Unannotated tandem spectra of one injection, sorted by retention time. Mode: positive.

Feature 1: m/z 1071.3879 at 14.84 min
Product m/z|int
98.9980|7
243.0556|100
405.0810|7
405.1339|68
406.1347|8
407.1379|7
423.1554|10
567.2195|12
622.1102|18
729.2638|10
779.5152|6
813.8525|6
840.8500|6
850.2718|6

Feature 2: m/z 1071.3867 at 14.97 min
Product m/z|int
145.0669|5
152.0700|4
170.1022|4
225.0423|8
243.0593|100
244.0609|11
245.0601|5
261.0679|9
325.1504|5
405.1312|41
567.2057|11
622.0975|10
729.2892|8
879.1786|5

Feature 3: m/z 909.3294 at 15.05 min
Product m/z|int
98.9979|9
120.0964|6
127.0514|12
145.0693|12
225.0488|9
243.0586|100
244.0633|11
245.0714|8
261.0721|10
405.1352|35
406.1354|6
532.6970|5
622.1162|5
662.9340|6

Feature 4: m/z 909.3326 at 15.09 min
Product m/z|int
98.9951|9
127.0539|19
145.0717|7
195.0335|6
225.0427|7
243.0578|100
244.0631|11
261.0625|6
302.1953|5
405.1309|37
567.1958|6
622.1097|6
735.7104|4
760.7330|5

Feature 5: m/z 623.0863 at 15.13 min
Product m/z|int
269.9703|6
289.9827|11
331.9966|14
352.0054|9
394.0215|25
414.0302|13
416.0295|16
456.0474|22
458.0469|7
476.0565|23
478.0518|44
540.0770|100
541.0798|15
558.0887|35

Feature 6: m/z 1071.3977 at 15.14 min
Product m/z|int
98.9972|20
127.0587|7
225.0472|7
243.0571|100
244.0642|7
261.0726|18
405.1331|60
406.1495|12
423.1457|9
567.2051|19
568.2079|9
622.1111|17
667.5546|9
928.7257|6

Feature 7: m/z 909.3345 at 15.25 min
Product m/z|int
98.9968|10
127.0594|12
243.0582|100
253.1026|6
405.1322|27
406.1333|12
427.9443|6
441.2900|5
530.0688|7
567.2059|12
622.1027|6
622.1483|6
642.7760|6
729.3364|6

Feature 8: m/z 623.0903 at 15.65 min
Product m/z|int
289.9827|8
290.9634|6
331.9998|15
352.0083|8
394.0227|26
414.0345|18
416.0300|14
456.0494|23
458.0475|7
476.0594|25
478.0545|44
540.0806|100
541.0819|10
558.0939|38

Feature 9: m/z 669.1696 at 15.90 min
Product m/z|int
112.0650|7
130.1059|9
143.1606|7
159.1116|7
226.1152|10
230.0921|8
234.1730|7
283.0883|7
446.2697|7
524.0695|7
540.0772|8
546.2117|7
622.1193|100
623.1159|25

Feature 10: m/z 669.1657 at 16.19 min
Product m/z|int
152.0756|19
222.1353|8
263.1568|8
337.1882|10
463.7851|8
487.4845|9
507.2224|8
541.0974|9
558.1287|13
568.0448|8
586.2209|8
622.1270|100
623.1207|13
624.8287|10

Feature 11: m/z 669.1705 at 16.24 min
Product m/z|int
97.0407|9
152.0764|33
168.0864|8
178.0992|6
221.1268|7
256.1545|6
337.1552|7
359.2536|7
503.1238|7
622.1188|100
623.1141|18
651.5980|6
655.5244|7
656.3300|6

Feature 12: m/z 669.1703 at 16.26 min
Product m/z|int
97.0440|9
152.0775|41
188.0109|5
195.2112|5
352.0071|6
423.2150|9
438.8802|7
478.4823|5
540.0785|9
543.3397|7
622.1180|100
623.1309|11
624.0950|7
667.2794|6

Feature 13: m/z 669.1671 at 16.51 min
Product m/z|int
141.1198|8
152.0775|45
306.9756|7
351.9587|9
386.1157|8
415.0205|7
463.0276|8
498.0511|7
530.9999|9
540.0735|13
558.1823|9
589.3527|8
622.1198|100
623.1245|29

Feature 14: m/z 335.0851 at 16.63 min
Product m/z|int
112.0657|26
113.0679|12
149.0757|7
150.0862|8
152.0766|100
204.1665|7
206.0198|5
216.0603|6
256.9625|8
258.9068|5
281.8833|7
287.1080|6
298.1122|6
309.0413|5

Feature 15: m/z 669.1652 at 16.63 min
Product m/z|int
112.0672|14
152.0753|31
152.1150|8
226.1144|11
243.2067|8
244.1712|9
288.2418|8
435.0414|9
446.9146|12
542.6960|10
553.9610|8
558.1342|8
622.1238|100
623.1320|19

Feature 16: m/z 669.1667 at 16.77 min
Product m/z|int
112.0664|15
152.0803|29
177.0148|6
200.9606|7
355.0009|7
416.0222|6
424.9766|5
478.0592|6
512.8815|5
583.0879|6
622.1157|100
623.1260|6
623.1841|5
624.1158|7

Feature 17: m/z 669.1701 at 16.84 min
Product m/z|int
112.0657|13
152.0753|11
269.0246|5
320.6872|7
328.6590|7
442.4542|5
500.1209|6
540.0862|8
540.7859|5
559.1406|5
588.3109|6
622.1269|100
623.1248|15
624.1236|8

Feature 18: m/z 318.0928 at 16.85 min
Product m/z|int
104.8903|4
117.0050|10
139.1002|5
176.0750|5
177.0859|5
177.1084|11
178.0956|19
202.1027|21
203.1087|7
203.9153|6
204.1118|5
220.1131|100
221.1116|10
292.9500|4

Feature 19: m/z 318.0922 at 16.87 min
Product m/z|int
149.1093|8
150.0578|6
177.0929|12
177.1132|7
178.0983|41
179.1022|12
185.0702|7
192.1154|8
193.1089|7
202.0995|44
203.1039|9
219.1135|7
220.1155|100
221.1177|30

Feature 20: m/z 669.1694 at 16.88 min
Product m/z|int
112.0650|14
152.0813|18
177.0161|10
195.0338|6
226.1205|6
293.0303|6
335.0061|7
354.0173|7
363.9614|6
566.7253|7
622.0434|9
622.1132|100
623.1144|11
623.1732|8

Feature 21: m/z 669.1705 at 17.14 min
Product m/z|int
112.0680|23
152.0734|28
189.9976|8
227.9957|8
244.9438|7
262.9267|8
288.0969|8
391.1409|7
394.0208|7
420.1475|6
501.7648|7
558.1523|6
622.1237|100
623.1428|6

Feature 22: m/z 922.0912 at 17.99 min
Product m/z|int
133.0501|88
248.9578|65
466.0373|85
479.2040|70
517.2838|73
559.2540|73
598.0624|100
658.0065|83
679.0845|81
691.7526|76

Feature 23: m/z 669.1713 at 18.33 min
Product m/z|int
95.0423|13
112.0685|96
113.0901|11
129.1236|11
152.0797|53
154.0837|13
159.1215|18
177.0184|21
227.1450|15
229.2018|17
244.1254|15
245.1495|13
420.1440|33
622.1222|100

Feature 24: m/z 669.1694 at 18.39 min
Product m/z|int
109.0646|10
112.0679|77
152.0618|16
152.0800|38
177.0206|10
226.1101|17
264.9273|11
336.1846|10
420.1394|16
519.1281|15
540.0983|10
622.1230|100
622.2006|11
623.1542|11

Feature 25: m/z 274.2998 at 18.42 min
Product m/z|int
106.1011|26
128.0865|16
136.0621|14
147.1353|24
151.0200|22
155.0493|15
157.0187|14
177.1515|16
179.1342|15
181.0800|18
184.9756|16
221.1865|14
230.2800|34
256.3007|100

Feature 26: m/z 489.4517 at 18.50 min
Product m/z|int
141.0904|8
143.1321|7
201.1063|7
245.9973|8
259.0226|10
273.1052|7
287.2614|7
375.2068|8
432.2634|7
444.4218|100
445.3875|7
445.4221|36
446.4189|10
471.3551|8

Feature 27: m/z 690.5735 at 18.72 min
Product m/z|int
109.1093|5
123.1384|7
127.1719|5
219.2512|5
237.2594|11
239.2737|13
280.3034|8
296.0873|5
311.3070|11
313.3252|6
549.5826|100
550.5753|39
551.5911|12
552.6010|8

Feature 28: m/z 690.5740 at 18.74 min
Product m/z|int
109.1228|7
121.1175|12
135.1379|6
237.2544|8
239.2767|13
240.2764|6
273.2092|6
280.3011|14
313.3273|8
547.5471|6
549.5711|100
550.5792|44
551.5846|28
552.5987|6

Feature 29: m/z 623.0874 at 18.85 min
Product m/z|int
287.9950|6
332.0061|13
352.0120|8
394.0336|22
414.0434|12
416.0361|16
456.0573|19
476.0685|22
478.0646|38
479.0614|6
540.0922|100
541.0906|15
558.1041|31
559.1012|7

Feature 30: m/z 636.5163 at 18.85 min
Product m/z|int
95.1017|4
118.1033|4
140.0955|4
159.1384|4
211.2377|11
238.0449|3
285.2878|6
332.3001|5
372.2221|3
476.1236|4
495.5213|100
496.5209|25
497.5280|6
515.1998|3

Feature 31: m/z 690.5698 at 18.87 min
Product m/z|int
95.1002|4
109.1139|5
135.1391|3
137.1496|3
237.1455|3
239.2738|9
280.3106|5
282.3161|4
311.3021|5
313.3177|5
549.5712|100
550.5355|7
550.5795|30
551.5831|10

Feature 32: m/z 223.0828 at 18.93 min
Product m/z|int
95.1054|23
100.0412|31
129.1186|15
165.0483|31
166.9961|18
181.1075|19
191.0325|100
199.0326|22
207.0698|41
208.0965|17
209.0425|70
209.0702|17
210.0432|34
211.0233|16

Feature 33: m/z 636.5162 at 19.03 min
Product m/z|int
95.0987|12
111.1374|3
136.0857|3
137.1539|4
151.1730|3
211.2383|26
237.1485|3
254.2915|7
255.2911|3
269.2833|3
285.2851|4
495.5217|100
496.5273|43
497.5306|4

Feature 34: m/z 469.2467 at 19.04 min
Product m/z|int
97.1045|45
129.0889|61
136.0571|44
200.1364|46
204.9272|50
209.0372|47
225.1919|43
279.1604|55
283.2908|54
288.1906|62
305.0819|60
330.2210|44
345.0325|46
423.2741|100

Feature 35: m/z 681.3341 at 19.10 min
Product m/z|int
125.0774|19
157.0335|16
251.1666|16
286.1820|23
363.1915|20
537.5745|59
538.5851|48
545.3484|23
589.3531|20
591.3751|100
592.3861|29
622.1031|19
635.3716|45
678.3976|23

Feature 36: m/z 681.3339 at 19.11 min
Product m/z|int
115.0933|18
153.0814|21
277.1763|18
281.1776|27
299.1567|19
417.1219|22
537.2145|18
537.5683|50
538.5772|38
543.3482|22
545.3649|26
591.3710|100
592.3704|32
635.3795|43

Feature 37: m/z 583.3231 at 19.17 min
Product m/z|int
101.0715|44
115.0934|81
120.0211|46
137.0892|69
145.1296|54
165.0737|59
221.1579|66
245.1267|90
281.1586|53
325.2804|45
327.2650|59
402.2732|45
537.3550|100
581.4302|60

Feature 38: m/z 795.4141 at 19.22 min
Product m/z|int
158.1397|5
187.1165|6
259.1973|6
272.1436|5
287.1772|6
288.1969|5
289.1320|5
319.1065|6
399.1284|5
679.9741|6
705.4072|8
749.3871|9
751.5881|5
795.4204|100

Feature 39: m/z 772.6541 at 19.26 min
Product m/z|int
95.0929|18
202.0977|7
279.2910|9
306.9499|6
322.3329|15
382.3185|7
527.3428|7
631.6156|100
632.6285|47
633.6302|20
769.3746|55
770.3679|34
770.5159|7
770.6243|7

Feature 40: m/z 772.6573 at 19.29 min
Product m/z|int
190.1438|6
244.0739|5
279.2921|10
287.1804|5
348.1537|6
349.3164|6
353.3352|7
431.2323|5
631.6224|100
632.6215|19
633.6288|11
723.2793|5
769.3820|9
770.3800|10

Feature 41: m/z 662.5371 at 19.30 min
Product m/z|int
95.0924|17
120.9799|10
174.9848|9
181.0923|7
219.2319|8
239.2301|8
254.2689|8
496.3358|7
521.5034|100
522.4091|16
522.5057|29
523.5175|53
524.5171|11
660.3310|9

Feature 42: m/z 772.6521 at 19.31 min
Product m/z|int
96.0993|8
97.1243|8
107.0948|9
135.1237|7
237.0700|8
261.2811|8
279.2906|11
305.1310|7
305.1535|7
322.3371|12
335.3260|8
631.6201|100
632.6269|49
633.6169|18

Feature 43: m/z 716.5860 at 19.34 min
Product m/z|int
107.0983|9
209.2113|6
265.2794|10
339.2790|7
376.3479|8
550.5430|10
575.5555|100
576.5583|34
577.5670|27
578.5930|13
587.1409|6
713.5428|7
714.6760|11
714.7117|22

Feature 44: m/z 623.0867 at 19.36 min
Product m/z|int
289.9679|7
331.9828|12
351.9933|7
394.0057|19
414.0122|12
416.0081|11
456.0285|12
458.0287|5
476.0359|20
478.0309|33
540.0547|87
541.0547|11
558.0663|30
623.0883|100

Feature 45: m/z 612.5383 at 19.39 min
Product m/z|int
97.1104|6
111.0898|7
114.0651|25
150.0833|8
158.0632|6
209.2051|17
226.2337|6
322.2650|56
323.2682|9
340.2779|100
341.2816|27
358.2845|23
593.3953|6
609.4996|8

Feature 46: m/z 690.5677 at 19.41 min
Product m/z|int
95.0928|4
109.1113|4
123.1297|4
135.1252|3
219.2328|5
237.2396|6
239.2603|5
280.2905|5
336.3501|3
549.5373|100
550.5399|46
551.5490|20
552.5515|5
634.5214|5

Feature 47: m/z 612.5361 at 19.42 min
Product m/z|int
109.1142|9
114.0647|18
132.0754|20
209.2093|25
226.2351|16
237.2443|14
322.2691|83
323.2710|31
324.2634|10
340.2788|100
341.2856|18
358.2943|28
609.5184|16
610.5024|10

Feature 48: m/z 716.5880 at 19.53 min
Product m/z|int
97.1116|12
203.1235|9
280.2904|12
371.1809|9
376.3480|27
414.2498|12
575.5532|100
576.5558|44
577.5695|54
578.5666|20
579.5867|9
670.5263|11
713.4884|10
714.7180|32

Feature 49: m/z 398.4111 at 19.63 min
Product m/z|int
114.1017|20
135.1283|19
142.1395|14
149.1438|26
177.1797|29
184.1846|15
198.2035|20
291.1947|14
303.3328|23
304.3441|17
321.3445|44
336.2631|19
338.3732|100
339.3772|28

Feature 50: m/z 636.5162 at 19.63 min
Product m/z|int
95.0922|15
211.2243|30
254.2694|13
279.2621|29
285.2620|14
296.1502|7
297.2865|7
303.0931|7
338.3784|11
411.1579|6
495.4840|100
496.4820|43
497.4944|13
634.5070|7

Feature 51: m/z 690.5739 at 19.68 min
Product m/z|int
95.0947|10
97.1083|11
142.1379|7
219.2273|10
237.2441|20
238.2501|11
280.2924|11
282.3108|7
311.2720|7
547.5209|31
548.5208|8
549.5354|100
550.5422|41
551.5381|7

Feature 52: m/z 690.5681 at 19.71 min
Product m/z|int
95.0951|12
111.0903|8
146.0750|8
219.2361|7
237.2441|20
239.2599|9
280.2846|16
319.3362|7
353.1581|7
547.5220|49
548.5268|12
549.5354|100
550.5387|36
551.5516|19

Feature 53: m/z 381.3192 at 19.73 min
Product m/z|int
97.0685|9
111.0836|8
126.0978|8
157.1453|11
180.1204|8
228.0835|10
234.1321|38
244.1001|8
274.1245|8
291.1970|56
292.2064|7
336.2597|74
337.2611|19
381.3181|100

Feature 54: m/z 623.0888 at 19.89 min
Product m/z|int
289.9710|5
309.9808|5
331.9875|11
351.9933|5
394.0086|13
414.0161|12
416.0116|9
456.0257|9
476.0433|17
478.0332|35
540.0593|74
541.0624|9
558.0699|22
623.0885|100

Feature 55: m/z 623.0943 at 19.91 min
Product m/z|int
289.9688|7
331.9868|9
351.9914|9
394.0072|25
414.0186|15
416.0114|10
456.0329|26
476.0379|26
478.0371|28
479.0369|7
540.0576|85
541.0641|11
558.0726|30
623.0927|100

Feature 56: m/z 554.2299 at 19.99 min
Product m/z|int
167.0722|16
223.0850|65
225.0620|74
227.0571|16
285.0349|52
299.0945|59
300.0858|23
301.0815|14
303.0468|16
355.1064|100
356.1037|37
357.1084|13
371.1336|21
551.6940|27

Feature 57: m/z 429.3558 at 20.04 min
Product m/z|int
123.0883|3
133.0017|4
148.9474|4
151.1206|3
158.9761|6
182.1449|3
193.1543|4
208.1272|4
298.1894|9
312.1938|5
382.2720|10
387.2303|4
427.3401|11
429.3591|100

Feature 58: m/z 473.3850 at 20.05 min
Product m/z|int
135.0133|4
136.0786|4
137.1235|4
143.0580|5
199.1133|5
204.1552|4
209.0256|4
211.1026|4
227.0657|4
257.2061|4
415.2134|5
447.3481|4
471.3723|17
473.3873|100

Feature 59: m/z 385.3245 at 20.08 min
Product m/z|int
131.0186|11
145.0209|5
189.0782|5
208.1300|4
237.1642|8
245.1934|6
250.0244|6
257.0934|4
271.2234|5
295.1854|6
329.1766|6
339.0331|4
383.3068|7
385.3276|100

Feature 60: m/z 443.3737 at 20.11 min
Product m/z|int
131.0207|11
172.9911|4
229.0465|4
233.0445|4
251.0486|12
255.1199|5
282.1035|4
298.1964|4
316.1543|4
341.2161|4
383.2608|4
396.2936|4
441.3737|4
443.3745|100

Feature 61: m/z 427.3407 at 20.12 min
Product m/z|int
156.8787|7
158.9764|7
173.1250|6
173.1541|6
175.0512|6
179.1176|7
295.1263|7
295.1664|9
298.1879|18
315.1399|7
339.1754|8
357.1784|11
425.3118|7
427.3399|100

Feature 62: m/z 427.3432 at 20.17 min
Product m/z|int
131.0195|10
157.0143|7
158.9812|10
222.0349|7
226.9770|12
237.1439|7
280.1933|7
298.1913|19
299.1973|7
337.2146|6
357.1741|12
425.2526|12
425.3351|6
427.3484|100

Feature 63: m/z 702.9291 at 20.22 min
Product m/z|int
158.9790|20
165.0067|2
226.9731|100
227.0230|2
227.9759|5
228.9824|3
244.9879|2
253.0560|3
294.9656|6
299.0764|2
362.9580|20
430.9435|5
510.9740|2
563.5403|2

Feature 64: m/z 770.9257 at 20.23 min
Product m/z|int
147.0161|1
158.9802|13
226.9710|100
227.9736|4
228.9721|3
251.0482|1
294.9667|4
315.2211|2
362.9601|17
366.9331|2
377.2706|1
430.9496|14
498.9462|2
631.6266|2

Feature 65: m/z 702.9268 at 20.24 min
Product m/z|int
158.9783|16
161.0367|2
162.0726|1
216.9471|2
226.9720|100
227.9762|4
228.9760|1
232.9317|1
294.9647|6
295.0441|1
298.0638|1
315.1245|1
362.9606|17
430.9527|6

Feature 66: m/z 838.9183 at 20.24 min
Product m/z|int
158.9778|8
226.9711|100
227.9789|5
294.9659|11
362.9620|36
363.9621|4
364.9748|3
420.9242|2
430.9558|30
431.9587|4
432.9619|2
490.9114|2
498.9556|7
566.9446|6

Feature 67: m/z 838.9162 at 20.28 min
Product m/z|int
158.9775|8
200.9667|2
216.9404|2
226.9717|100
227.9774|4
251.0514|2
294.9640|9
362.9559|36
363.9628|3
377.2780|2
430.9507|33
498.9494|6
566.9384|5
634.9295|2

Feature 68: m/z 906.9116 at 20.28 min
Product m/z|int
158.9795|11
226.9715|100
227.9618|4
251.0546|3
294.9654|6
362.9619|54
363.9728|2
430.9530|69
431.9487|6
498.9430|18
499.9509|4
566.9373|19
634.9340|7
702.9246|3

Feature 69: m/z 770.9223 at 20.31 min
Product m/z|int
158.9779|12
226.9710|100
227.9760|4
242.9525|1
252.0669|1
294.9651|7
298.9995|1
362.9580|28
363.9615|3
377.2899|1
430.9506|15
498.9493|5
566.9338|1

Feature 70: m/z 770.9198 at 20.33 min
Product m/z|int
158.9768|16
226.9710|100
227.9733|6
228.9768|3
242.9473|2
294.9633|9
362.9599|28
363.9521|2
430.9532|13
431.9530|4
432.9578|2
498.9455|2
566.9273|2
632.6181|2

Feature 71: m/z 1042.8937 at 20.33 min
Product m/z|int
158.9767|22
226.9707|100
242.9462|6
294.9604|11
336.9673|6
362.9593|52
363.9625|9
430.9557|80
431.9486|8
498.9426|49
566.9419|45
634.9300|26
702.9337|17
770.9224|15

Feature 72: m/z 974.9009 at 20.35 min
Product m/z|int
158.9760|16
216.9431|11
226.9707|88
227.9725|9
294.9689|15
362.9591|100
363.9690|9
430.9516|94
498.9479|32
566.9383|37
567.9429|7
634.9304|11
634.9888|6
702.9427|10

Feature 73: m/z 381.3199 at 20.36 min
Product m/z|int
112.0849|7
180.1155|7
206.1361|6
225.1792|14
234.1325|33
236.1447|8
265.1834|6
279.1993|32
291.1943|44
292.1982|9
322.2438|11
336.2573|78
337.2750|14
381.3222|100

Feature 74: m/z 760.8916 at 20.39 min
Product m/z|int
117.1001|8
158.9772|11
216.9440|39
218.9450|26
226.9697|100
317.0528|9
352.9341|24
354.9286|10
362.9563|13
415.0680|5
420.9258|32
422.9218|8
430.9524|11
440.9589|8

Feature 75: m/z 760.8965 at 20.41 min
Product m/z|int
140.0785|12
156.0614|10
158.9782|35
166.0151|8
216.9413|56
218.9375|15
226.9726|100
242.9486|9
284.9297|9
352.9288|22
354.9240|12
362.9662|22
420.9164|15
488.9155|14

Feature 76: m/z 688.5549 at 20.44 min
Product m/z|int
109.1091|11
135.1295|20
216.9407|22
226.9738|11
237.2417|20
280.2838|14
311.2919|12
545.5056|12
547.5205|75
548.5375|24
549.5362|100
550.5456|23
685.4675|8
685.5104|12

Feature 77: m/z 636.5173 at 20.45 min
Product m/z|int
95.0928|16
109.1073|7
115.0769|8
158.9774|40
211.2223|30
212.2233|13
226.9698|61
251.0532|11
254.2739|14
298.0852|7
495.4868|100
496.4948|41
497.4956|20
562.3034|7

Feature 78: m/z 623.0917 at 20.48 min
Product m/z|int
289.9657|9
331.9850|10
351.9909|8
394.0060|21
414.0124|11
416.0092|15
456.0275|19
476.0385|22
478.0355|40
479.0264|7
540.0544|100
541.0594|7
558.0702|34
623.0901|94

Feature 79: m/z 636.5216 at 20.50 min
Product m/z|int
111.1340|4
123.1277|4
152.1008|4
211.2234|5
224.1220|4
226.9752|5
254.2709|23
285.2642|7
319.0997|4
346.1992|4
495.4860|100
496.4848|31
497.4909|10
510.0415|4

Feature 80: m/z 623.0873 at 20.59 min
Product m/z|int
289.9670|6
291.9622|5
331.9836|7
351.9960|8
394.0040|18
414.0148|16
416.0091|11
456.0290|18
476.0357|20
478.0321|35
540.0539|76
541.0569|11
558.0668|30
623.0866|100

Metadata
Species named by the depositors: Colostethus panamansis
MS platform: maXis
Run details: setting: dorsal skin; medium: R2A broth; extract: ethyl acetate
Project: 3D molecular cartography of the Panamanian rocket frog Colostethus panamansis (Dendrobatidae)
